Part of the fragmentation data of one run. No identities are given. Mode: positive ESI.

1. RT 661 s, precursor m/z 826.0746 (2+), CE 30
mz	abundance (%)
184.0729	100
185.0771	15
186.0785	9
518.3555	4
524.3129	4
647.5041	13
648.5090	6
659.5036	9
660.4987	6
771.4876	4
783.4903	7
830.5707	5

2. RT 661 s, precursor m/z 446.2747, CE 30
mz	abundance (%)
68.4593	73
88.1121	100
98.3892	70
140.9168	70
410.0046	91

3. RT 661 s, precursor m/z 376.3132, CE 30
mz	abundance (%)
87.7629	69
97.0647	100
137.4964	70
187.5692	69
191.6041	88
208.6889	70
308.8836	76

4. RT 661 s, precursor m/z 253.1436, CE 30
mz	abundance (%)
56.3738	88
70.8202	91
91.1222	93
107.7803	100
239.4024	87

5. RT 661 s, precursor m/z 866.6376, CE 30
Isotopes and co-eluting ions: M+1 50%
mz	abundance (%)
184.0731	100

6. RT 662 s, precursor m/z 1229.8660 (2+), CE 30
mz	abundance (%)
184.0732	100
229.4644	9
266.7867	8
647.4956	12
659.5020	15
783.4885	10
831.5764	9
2427.5090	10

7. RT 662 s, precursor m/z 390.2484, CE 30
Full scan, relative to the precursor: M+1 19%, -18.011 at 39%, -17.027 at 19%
mz	abundance (%)
88.1113	17
133.9192	18
143.1687	16
149.0228	100
192.8977	15
221.0657	16

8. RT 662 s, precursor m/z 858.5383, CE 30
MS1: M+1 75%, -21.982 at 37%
mz	abundance (%)
162.9552	100
247.0373	20
262.7754	22
446.5175	20
799.4697	78

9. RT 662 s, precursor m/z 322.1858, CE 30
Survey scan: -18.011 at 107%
mz	abundance (%)
109.7057	93
111.9799	100

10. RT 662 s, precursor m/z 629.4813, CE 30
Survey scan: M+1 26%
mz	abundance (%)
361.2662	67
432.2675	72
530.3832	100
577.3377	73

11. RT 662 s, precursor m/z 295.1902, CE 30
mz	abundance (%)
51.6469	94
52.5118	90
53.8653	82
55.7144	93
56.3683	98
70.2682	92
191.3144	99
224.1530	100

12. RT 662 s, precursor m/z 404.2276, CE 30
mz	abundance (%)
73.4366	90
98.5557	100
100.4961	99
103.9505	89

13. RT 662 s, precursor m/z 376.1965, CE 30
mz	abundance (%)
54.4944	67
81.9828	76
91.6237	69
113.0589	100
195.4833	77
293.7986	80

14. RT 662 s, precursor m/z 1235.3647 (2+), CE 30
mz	abundance (%)
172.1995	5
184.0730	100
230.0957	5
231.7815	5
257.9335	5
524.3159	7
644.6548	6
647.5024	11
659.5060	28
660.5070	9
783.4915	10
820.5809	10
827.5101	5
830.5686	10
831.5834	6
842.5619	14
843.5684	7

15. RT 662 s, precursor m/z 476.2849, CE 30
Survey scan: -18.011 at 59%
mz	abundance (%)
61.0709	84
77.2803	86
120.6482	87
194.0145	100
325.2839	86

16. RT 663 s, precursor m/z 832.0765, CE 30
mz	abundance (%)
146.9815	46
184.0730	100
518.3615	6
524.3138	7
626.5235	7
647.5037	7
648.5063	55
649.5063	11
659.4978	22
660.5093	8
772.4923	13
783.4979	8

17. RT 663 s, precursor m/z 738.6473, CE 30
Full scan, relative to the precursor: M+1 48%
mz	abundance (%)
105.3438	5
146.3159	4
184.0729	100
275.8737	5
292.4246	4

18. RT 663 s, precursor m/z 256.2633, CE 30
mz	abundance (%)
60.3605	17
75.6642	15
77.9549	18
111.7739	21
121.9452	17
152.3488	19
191.4005	18
256.2639	100

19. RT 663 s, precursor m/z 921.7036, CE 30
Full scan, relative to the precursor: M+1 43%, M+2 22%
mz	abundance (%)
176.1927	32
184.0739	100
251.0250	44
464.1944	52
616.1255	38
646.2471	39
781.5050	41

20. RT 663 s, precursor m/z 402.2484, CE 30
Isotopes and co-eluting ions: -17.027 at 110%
mz	abundance (%)
53.5547	92
110.1210	91
130.4482	82
156.5031	89
188.8612	100
391.3430	98

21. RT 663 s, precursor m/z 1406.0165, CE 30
mz	abundance (%)
151.9917	78
184.0738	100
298.8994	80
452.1194	83
463.1235	93

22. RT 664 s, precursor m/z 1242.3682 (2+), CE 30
mz	abundance (%)
184.0731	100
326.7334	4
524.3130	16
659.5004	27
660.5039	12
783.4880	18
784.4986	7
820.5860	7
821.5873	8
842.5478	21
843.5688	10
1825.5106	4
2166.9673	4

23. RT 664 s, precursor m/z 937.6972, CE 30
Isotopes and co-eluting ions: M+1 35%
mz	abundance (%)
184.0732	100
300.0143	9
301.0139	5
518.3618	7
524.3141	9
820.5859	9

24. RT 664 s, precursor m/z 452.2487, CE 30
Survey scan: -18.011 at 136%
mz	abundance (%)
89.0601	100
123.0786	90
303.8849	90
373.0264	95

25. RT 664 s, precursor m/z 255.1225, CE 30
mz	abundance (%)
57.1459	89
57.6394	92
64.9245	100
106.1934	86
117.4272	96
134.0664	85
137.8110	92
157.8628	95
204.7403	88

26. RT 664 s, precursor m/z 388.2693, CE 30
mz	abundance (%)
88.1119	100
99.9696	55
110.9364	62
142.1455	66

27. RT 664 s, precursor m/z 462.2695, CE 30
mz	abundance (%)
54.9803	100
69.9969	88
91.4806	95
164.5691	99

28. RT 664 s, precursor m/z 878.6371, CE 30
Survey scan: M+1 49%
mz	abundance (%)
184.0732	100
820.5833	6

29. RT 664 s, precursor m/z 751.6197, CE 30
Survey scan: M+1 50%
mz	abundance (%)
102.0913	56
327.2902	56
368.3526	42
415.6525	18
520.6127	15
611.5031	100
751.6224	55

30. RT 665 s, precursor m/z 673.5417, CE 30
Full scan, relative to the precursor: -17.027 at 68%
mz	abundance (%)
88.1120	100
105.6332	27
120.0172	22
541.1694	25

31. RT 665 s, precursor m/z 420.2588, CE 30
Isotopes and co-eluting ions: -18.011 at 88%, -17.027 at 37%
mz	abundance (%)
64.9568	100
69.9062	89
127.8812	80
188.8564	99

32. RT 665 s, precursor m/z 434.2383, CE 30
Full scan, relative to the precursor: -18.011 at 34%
mz	abundance (%)
70.4149	87
90.4482	100

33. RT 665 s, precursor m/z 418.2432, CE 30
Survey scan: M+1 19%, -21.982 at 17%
mz	abundance (%)
52.4208	88
52.9147	100
53.8658	87
65.7652	75
74.4913	78
149.7045	91
163.1968	83
234.0050	76
236.3340	83

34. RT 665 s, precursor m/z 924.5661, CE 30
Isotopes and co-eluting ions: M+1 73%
mz	abundance (%)
146.9812	32
184.0741	49
457.9474	17
659.4991	100
783.4877	34
842.5634	45

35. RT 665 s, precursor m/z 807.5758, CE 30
mz	abundance (%)
184.0732	100

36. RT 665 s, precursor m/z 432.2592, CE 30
mz	abundance (%)
54.4726	74
78.0516	67
84.4609	100
88.6392	80
124.9966	67
183.4710	72
264.6076	77

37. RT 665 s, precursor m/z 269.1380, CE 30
mz	abundance (%)
65.9032	91
68.8993	89
96.9056	94
158.8435	87
235.1474	100

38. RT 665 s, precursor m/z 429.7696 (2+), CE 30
mz	abundance (%)
108.7929	41
134.7084	43
141.9894	42
251.4933	41
341.1824	100
402.3114	39
414.6262	40
518.3595	68
682.5300	45

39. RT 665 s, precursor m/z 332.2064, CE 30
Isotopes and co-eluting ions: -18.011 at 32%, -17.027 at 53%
mz	abundance (%)
75.3122	89
102.6301	85
104.8162	88
112.6832	94
117.1579	94
185.8566	97
207.7705	100
261.5777	89

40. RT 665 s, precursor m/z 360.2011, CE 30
mz	abundance (%)
54.3194	82
63.1499	80
108.7743	97
174.2137	100

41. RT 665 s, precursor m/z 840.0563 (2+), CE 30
mz	abundance (%)
164.9936	19
175.1094	19
184.0733	37
212.6609	18
331.4930	19
460.5352	20
518.3618	90
519.3616	20
524.3161	100
637.5157	23
714.1605	20
1142.9441	21
1160.7365	26

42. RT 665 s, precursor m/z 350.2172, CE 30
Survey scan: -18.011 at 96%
mz	abundance (%)
63.8740	90
65.9351	82
76.4281	100
161.8388	94
192.3485	78

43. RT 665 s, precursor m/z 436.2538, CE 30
mz	abundance (%)
54.2364	76
67.5584	91
149.0237	100
223.0525	86
235.4881	96
380.5582	85
411.9922	93

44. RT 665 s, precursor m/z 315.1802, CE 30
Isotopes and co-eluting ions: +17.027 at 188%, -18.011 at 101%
mz	abundance (%)
55.8414	81
56.4318	82
77.2182	84
87.7511	100
97.2990	79
98.8832	77
102.4455	69
121.2248	80
274.9571	83

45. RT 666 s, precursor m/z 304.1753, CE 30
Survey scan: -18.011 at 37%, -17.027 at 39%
mz	abundance (%)
64.5312	80
70.8569	84
107.6154	79
130.2103	82
181.5165	100
286.0405	95

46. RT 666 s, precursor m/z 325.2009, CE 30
mz	abundance (%)
84.8699	83
98.2599	98
126.0318	100
288.0383	92

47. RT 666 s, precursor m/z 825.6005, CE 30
mz	abundance (%)
102.0546	12
146.9818	7
184.0731	100
185.0765	21
186.0772	24
187.0805	9
311.1199	7
349.3464	6
609.7148	5
659.4927	7

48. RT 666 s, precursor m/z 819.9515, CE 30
mz	abundance (%)
184.0733	100

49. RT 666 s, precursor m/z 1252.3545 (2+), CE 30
mz	abundance (%)
184.0734	16
189.6897	8
246.4904	8
518.3589	12
553.8649	9
637.5197	9
659.5015	100
660.5023	37
783.4956	59
784.5043	19
842.5665	70
843.5707	48
844.5739	13
1549.0958	10
1820.7996	10

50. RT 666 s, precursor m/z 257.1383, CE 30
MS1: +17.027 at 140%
mz	abundance (%)
93.7070	100

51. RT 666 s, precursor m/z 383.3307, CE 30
mz	abundance (%)
58.8341	25
62.9454	27
76.7213	28
104.7053	27
145.6173	27
383.3308	100

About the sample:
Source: Caenorhabditis elegans
Mass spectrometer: Thermo Orbitrap ID-X Tribrid
Sample: time: day 1 adult; medium: NGM plates with OP50, 51 mM NaCl; material: whole worms (day 1 adults); method: positive mode lipidomics, C18; genotype: osm-8(dr170) ptr-23(dr180) double mutant; sample source: C.Elegans tissue
Data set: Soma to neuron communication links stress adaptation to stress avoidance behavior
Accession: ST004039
